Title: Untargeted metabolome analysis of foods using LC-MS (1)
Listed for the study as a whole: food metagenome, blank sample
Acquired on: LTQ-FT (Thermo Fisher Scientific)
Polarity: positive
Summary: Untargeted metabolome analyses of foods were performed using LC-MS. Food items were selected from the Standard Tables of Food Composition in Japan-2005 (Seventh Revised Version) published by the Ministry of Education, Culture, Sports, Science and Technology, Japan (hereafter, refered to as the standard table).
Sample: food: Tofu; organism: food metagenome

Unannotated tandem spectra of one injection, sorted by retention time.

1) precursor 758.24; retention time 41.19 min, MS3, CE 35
intense [over 30%]: [534.993 / 722.504]
moderate [10 to 30%]: [303.187 / 348.195 / 452.299 / 490.617 / 526.507 / 584.409 / 641.078 / 713.608 / 723.157 / 749.197]
faint [up to 10%]: [469.551 / 486.926 / 528.580 / 535.885 / 575.870 / 617.568 / 618.605 / 734.286 / 740.480 / 750.108]

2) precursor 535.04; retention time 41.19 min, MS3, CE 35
intense [over 30%]: [490.771 / 526.308]
moderate [10 to 30%]: [477.903 / 486.387 / 499.362 / 527.127]
faint [up to 10%]: [393.608 / 438.629 / 442.254 / 452.157 / 459.459 / 463.968 / 469.898 / 476.475 / 481.429 / 487.001 / 504.873 / 512.856 / 516.930 / 518.512]

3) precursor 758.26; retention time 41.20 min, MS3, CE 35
intense [over 30%]: [526.459 / 535.125 / 722.499 / 723.188 / 749.323]
moderate [10 to 30%]: [303.201 / 348.068 / 490.392 / 499.787 / 535.883 / 584.486 / 617.508 / 632.858 / 641.580 / 705.330 / 713.894 / 743.144 / 750.147]
faint [up to 10%]: [442.442 / 478.254 / 491.006 / 505.179]

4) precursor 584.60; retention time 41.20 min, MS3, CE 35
intense [over 30%]: [549.056 / 575.847]
moderate [10 to 30%]: [486.656 / 526.235 / 526.916 / 534.917 / 535.948 / 540.008 / 576.587]
faint [up to 10%]: [460.462 / 469.428 / 477.869 / 481.379 / 491.149 / 510.132 / 512.758 / 532.320 / 549.863 / 551.376 / 557.758 / 567.366]

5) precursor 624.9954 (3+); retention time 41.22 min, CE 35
intense [over 30%]: [535.056 / 584.438 / 641.181 / 758.204]
moderate [10 to 30%]: [341.249 / 585.050 / 587.265 / 613.474 / 714.443 / 715.105 / 788.420 / 831.774]
faint [up to 10%]: [342.253 / 359.239 / 548.761 / 554.729 / 575.134 / 576.181 / 689.300 / 706.362 / 805.293 / 1815.823]

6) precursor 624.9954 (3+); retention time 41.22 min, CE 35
intense [over 30%]: [535.129 / 584.633 / 641.136 / 714.744 / 758.268]
moderate [10 to 30%]: [587.252 / 613.425 / 715.515 / 759.071 / 831.796 / 1875.455]
faint [up to 10%]: [341.184 / 359.277 / 554.727 / 575.247 / 576.255 / 585.524 / 689.317 / 706.405 / 788.355 / 805.395 / 1873.856]

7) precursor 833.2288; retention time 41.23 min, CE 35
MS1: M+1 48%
intense [over 30%]: [337.405 / 625.879 / 634.046 / 775.873 / 783.413 / 810.952 / 817.554 / 819.655 / 823.617]
moderate [10 to 30%]: [326.166 / 410.921 / 507.138 / 511.237 / 624.488 / 674.775 / 706.016 / 715.474 / 737.063 / 758.332 / 763.918 / 766.698 / 806.667]

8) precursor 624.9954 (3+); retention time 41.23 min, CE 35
intense [over 30%]: [535.046 / 584.598 / 641.189 / 714.730 / 758.243]
moderate [10 to 30%]: [341.260 / 587.388 / 613.730 / 759.122 / 831.614 / 832.267 / 1812.837 / 1848.710 / 1857.514]
faint [up to 10%]: [342.273 / 535.994 / 585.522 / 642.074 / 689.228 / 706.393 / 788.522 / 805.368]

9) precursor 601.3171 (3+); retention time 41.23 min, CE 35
intense [over 30%]: [499.374 / 548.906 / 589.896 / 679.144 / 722.762]
moderate [10 to 30%]: [341.212 / 500.094 / 549.680 / 563.559 / 723.568 / 796.274]
faint [up to 10%]: [342.202 / 359.259 / 531.204 / 564.251 / 575.233 / 576.212 / 680.068 / 689.278 / 788.302 / 797.076 / 805.327]

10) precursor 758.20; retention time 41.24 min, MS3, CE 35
intense [over 30%]: [526.678 / 535.065 / 722.832 / 749.224]
moderate [10 to 30%]: [584.500 / 617.441 / 640.871]
faint [up to 10%]: [235.153 / 323.047 / 365.171 / 482.031 / 518.060 / 525.799 / 530.739 / 589.451 / 599.334 / 689.520 / 699.734 / 713.952 / 731.663 / 744.356 / 750.527]

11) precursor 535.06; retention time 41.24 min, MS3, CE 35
intense [over 30%]: [486.515 / 490.536 / 499.447 / 526.316]
moderate [10 to 30%]: [469.449 / 478.003 / 481.163 / 517.116 / 517.904]
faint [up to 10%]: [411.979 / 429.145 / 452.255 / 482.118 / 491.482 / 497.021 / 500.209 / 505.101 / 511.032 / 512.331 / 513.300 / 514.398 / 527.145]

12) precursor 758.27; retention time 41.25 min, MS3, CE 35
intense [over 30%]: [526.323 / 722.709 / 749.084]
moderate [10 to 30%]: [348.072 / 499.512 / 527.674 / 534.901 / 535.531 / 584.681 / 617.580 / 714.197 / 723.587 / 743.387]
faint [up to 10%]: [349.273 / 419.245 / 470.134 / 490.619 / 505.384 / 512.895 / 528.671 / 740.861 / 749.896]
